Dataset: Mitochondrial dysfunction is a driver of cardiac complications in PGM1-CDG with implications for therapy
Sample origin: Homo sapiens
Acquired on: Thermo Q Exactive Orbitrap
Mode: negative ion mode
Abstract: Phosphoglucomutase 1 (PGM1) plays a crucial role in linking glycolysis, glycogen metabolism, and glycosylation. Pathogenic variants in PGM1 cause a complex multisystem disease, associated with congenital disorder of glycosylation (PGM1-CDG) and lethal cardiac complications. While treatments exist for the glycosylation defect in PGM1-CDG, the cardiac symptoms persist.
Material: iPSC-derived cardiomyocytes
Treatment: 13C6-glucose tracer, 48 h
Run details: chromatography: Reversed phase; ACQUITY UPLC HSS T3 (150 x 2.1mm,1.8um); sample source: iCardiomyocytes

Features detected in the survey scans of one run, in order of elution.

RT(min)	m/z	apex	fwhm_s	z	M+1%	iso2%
31.73	671.267	5.5e5	10	1	49	32
31.73	419.283	5.1e5	164	-	-	-
31.74	115.921	1.6e7	6	-	-	-
31.74	130.944	8.6e6	3	-	-	-
31.77	346.285	1.1e6	12	-	-	-
31.78	447.344	5.8e5	13	1	23	-
31.79	279.243	1.1e6	16	1	21	-
31.80	75.009	1.0e6	4	-	-	-
31.80	239.059	7.3e5	11	-	-	-
31.81	267.233	6.9e5	14	1	25	-
31.82	130.944	8.7e6	5	-	-	-
31.83	355.295	4.8e6	10	1	20	-
31.83	354.264	5.3e5	12	-	-	-
31.84	158.119	7.1e6	94	-	-	-
31.86	115.921	1.6e7	9	-	-	-
31.86	381.348	1.5e6	10	1	22	-
31.86	393.294	5.0e5	4	-	-	-
31.87	487.375	9.7e5	15	1	28	-
31.88	441.370	1.3e6	16	-	-	-
31.89	314.269	4.9e5	12	-	-	-
31.91	130.944	9.2e6	5	-	-	-
31.92	75.009	1.0e6	11	-	-	-
31.94	486.391	1.0e6	9	1	25	-
31.95	583.353	1.2e6	178	1	35	-
31.95	455.421	6.9e5	17	1	28	-
31.95	426.370	5.3e5	10	1	27	-
31.96	458.404	6.0e5	20	-	-	-
31.98	331.266	9.3e6	171	1	17	1
31.98	210.150	5.9e6	68	-	-	-
31.98	116.929	3.9e6	94	-	-	-
31.98	286.427	3.4e6	11	1	17	-
31.98	108.996	1.9e6	209	-	-	-
31.98	285.421	1.1e6	10	-	-	-
31.98	159.122	6.4e5	211	-	-	-
31.99	457.401	2.4e6	19	-	-	-
32.00	393.348	3.5e6	9	1	27	-
32.01	439.317	2.2e6	11	1	24	-
32.01	453.369	1.4e6	14	-	-	-
32.02	75.009	1.1e6	8	-	-	-
32.03	346.285	1.2e6	11	-	-	-
32.03	427.354	5.4e5	10	-	-	-
32.05	473.360	7.2e5	12	1	26	-
32.05	536.443	5.1e5	9	1	27	-
32.06	337.321	4.6e6	12	1	23	3
32.06	397.343	9.0e5	12	1	23	-
32.08	255.224	6.4e5	8	-	-	-
32.10	100.934	5.0e6	134	-	-	-
32.11	587.508	4.5e6	13	1	37	7
32.11	511.474	1.9e6	6	1	34	-
32.11	601.523	1.4e6	13	1	40	-
32.11	337.235	1.2e6	10	1	20	-
32.11	443.385	9.2e5	40	1	26	-
32.12	701.593	7.5e5	13	1	52	-
32.13	315.253	5.7e5	12	1	22	-
32.16	130.944	1.1e7	10	-	-	-
32.16	346.285	9.1e5	8	-	-	-
32.16	526.459	7.9e5	13	1	38	-
32.17	558.402	5.4e5	15	1	28	-
32.17	888.555	5.1e5	36	-	-	-
32.18	523.375	1.6e6	21	1	32	-
32.19	425.338	8.6e5	16	1	24	-
32.19	539.370	6.4e5	21	-	-	-
32.21	885.545	6.4e5	39	-	-	-
32.22	499.331	8.4e5	19	1	32	-
32.23	75.009	9.1e5	3	-	-	-
32.24	326.269	8.4e5	11	1	18	-
32.25	532.386	1.1e6	16	-	-	-
32.28	75.009	9.9e5	3	-	-	-
32.29	115.921	1.7e7	3	-	-	-
32.33	432.384	1.1e6	16	1	32	-
32.34	417.333	7.7e5	14	1	23	-
32.39	130.944	1.0e7	5	-	-	-
32.39	75.009	1.1e6	10	-	-	-
32.39	346.285	9.9e5	11	-	-	-
32.39	339.301	8.9e5	48	1	21	-
32.43	531.474	6.6e5	18	-	-	-
32.44	536.443	5.9e5	11	-	-	-
32.45	433.356	7.5e5	16	1	26	27
32.45	469.437	5.6e5	12	1	34	-
32.46	325.321	6.6e5	16	1	26	-
32.47	457.401	9.9e6	16	1	28	3
32.47	469.401	2.0e6	12	1	30	-
32.47	613.523	6.5e5	12	1	42	-
32.47	473.396	5.6e5	17	1	31	-
32.48	299.270	8.8e5	17	1	18	-
32.49	341.316	1.5e6	13	1	21	-
32.50	401.338	2.3e6	14	1	23	-
32.51	87.045	1.5e7	3	-	-	-
32.52	505.375	5.2e6	186	-	-	-
32.53	389.290	6.5e6	10	1	26	-
32.53	438.359	4.5e6	14	1	28	4
32.53	463.328	1.3e6	158	1	22	10
32.54	367.243	1.5e6	94	-	-	-
32.54	378.337	1.4e6	14	1	27	-
32.54	534.464	1.2e6	12	1	34	-
32.54	346.285	1.1e6	6	-	-	-
32.54	98.061	5.0e5	19	-	-	-
32.54	365.246	4.9e5	6	-	-	-
32.54	393.294	4.8e5	17	-	-	-
32.55	455.421	1.2e6	13	1	33	-
32.57	353.316	5.1e6	10	1	23	-
32.57	75.009	7.1e5	6	-	-	-
32.58	415.306	1.5e6	10	1	27	-
32.58	394.332	8.8e5	12	-	-	-
32.59	454.353	8.0e5	15	1	28	-
32.59	487.375	7.5e5	21	-	-	-
32.60	156.013	2.7e6	681	-	-	-
32.60	269.248	1.6e6	23	1	19	-
32.60	329.199	6.2e5	10	-	-	-
32.62	346.285	1.2e6	8	-	-	-
32.66	112.052	1.2e6	468	-	-	-
32.66	492.406	9.8e5	11	1	32	-
32.67	130.944	1.0e7	36	-	-	-
32.67	537.391	4.4e6	17	1	32	-
32.67	513.347	1.8e6	17	1	30	32
32.67	609.321	4.9e5	16	1	36	-
32.68	553.386	2.5e6	17	-	-	-
32.68	539.370	6.1e5	16	1	27	-
32.70	115.921	1.5e7	3	-	-	-
32.71	395.364	5.1e6	11	1	26	4
32.71	455.385	4.3e6	12	1	28	3
32.73	431.341	1.1e6	10	1	23	29
32.81	346.285	1.2e6	10	-	-	-
32.83	424.390	8.2e5	16	-	-	-
32.85	554.390	7.5e5	17	-	-	-
32.86	87.045	1.7e7	2	-	-	-
32.86	335.269	9.2e5	20	1	23	-
32.86	212.070	6.4e5	15	-	-	-
32.87	457.364	5.9e5	22	1	28	-
32.88	115.921	1.6e7	2	-	-	-
32.88	466.438	5.4e5	12	1	30	-
32.89	506.379	1.4e6	181	-	-	-
32.91	75.009	1.3e6	31	-	-	-
32.92	406.307	2.6e6	200	1	11	-
32.92	346.285	1.2e6	6	1	10	-
32.97	697.438	6.5e5	150	-	-	-
32.98	87.045	1.6e7	3	-	-	-
32.99	115.921	1.6e7	11	-	-	-
32.99	152.035	8.2e5	393	-	-	-
33.01	346.285	1.2e6	8	-	-	-
33.01	883.530	5.8e5	25	1	52	-
33.02	526.459	1.4e6	25	-	-	-
33.03	405.304	1.2e7	202	-	-	-
33.04	279.244	9.3e5	23	-	-	-
33.05	469.438	1.4e6	12	1	32	-
33.09	471.380	7.5e5	11	-	-	-
33.10	210.150	4.8e6	5	-	-	-
33.10	705.552	8.3e5	96	-	-	-
33.11	411.359	5.4e5	10	1	25	-
33.13	115.921	1.3e7	6	-	-	-
33.14	346.285	1.3e6	5	-	-	-
33.19	346.285	1.3e6	5	-	-	-
33.20	210.150	5.1e6	24	-	-	-
33.20	123.012	1.0e6	197	-	-	-
33.20	469.365	6.1e5	34	1	31	-
33.25	115.921	1.5e7	4	-	-	-
33.25	445.354	1.9e6	151	-	-	-
33.25	346.285	1.2e6	3	-	-	-
33.30	528.475	3.3e6	25	1	31	5
33.31	429.369	1.6e6	20	1	27	-
33.31	346.285	1.2e6	2	-	-	-
33.31	369.348	5.1e5	20	1	29	-
33.34	87.045	1.6e7	2	-	-	-
33.34	115.921	1.3e7	3	-	-	-
33.34	468.453	1.1e6	31	-	-	-
33.36	87.045	1.6e7	4	-	-	-
33.36	115.921	1.5e7	8	-	-	-
33.36	130.944	8.9e6	3	-	-	-
33.37	492.406	9.1e5	12	1	32	-
33.40	214.071	2.5e6	355	-	-	-
33.42	115.921	1.6e7	4	-	-	-
33.42	346.285	1.3e6	3	-	-	-
33.44	452.385	3.7e6	12	1	30	-
33.44	392.364	2.3e6	10	1	26	4
33.44	509.433	5.4e5	24	1	36	-
33.45	345.282	7.2e6	166	1	18	-
33.47	87.045	1.5e7	3	-	-	-
33.47	115.921	1.5e7	3	-	-	-
33.50	819.636	4.9e5	94	-	-	-
33.53	75.009	1.2e6	27	-	-	-
33.55	346.285	1.2e6	7	-	-	-
33.64	564.475	6.5e5	38	1	41	-
33.68	381.259	6.1e5	57	-	-	-
33.69	130.944	9.9e6	11	-	-	-
33.69	116.929	3.3e6	40	-	-	-
33.69	346.285	1.1e6	4	-	-	-
33.69	365.267	6.4e5	15	1	27	-
33.70	158.119	6.3e6	44	-	-	-
33.70	210.150	4.8e6	10	-	-	-
33.70	615.539	1.3e6	10	1	40	8
33.76	210.150	4.7e6	41	-	-	-
33.78	346.285	1.1e6	5	-	-	-
33.79	130.944	8.7e6	8	-	-	-
33.79	75.009	6.3e5	5	-	-	-
33.81	115.921	1.6e7	2	-	-	-
33.81	213.078	6.1e6	61	-	-	-
33.81	346.285	9.1e5	2	-	-	-
33.81	408.348	8.9e5	10	1	27	-
33.86	75.009	1.3e6	4	-	-	-
33.90	87.045	1.6e7	4	-	-	-
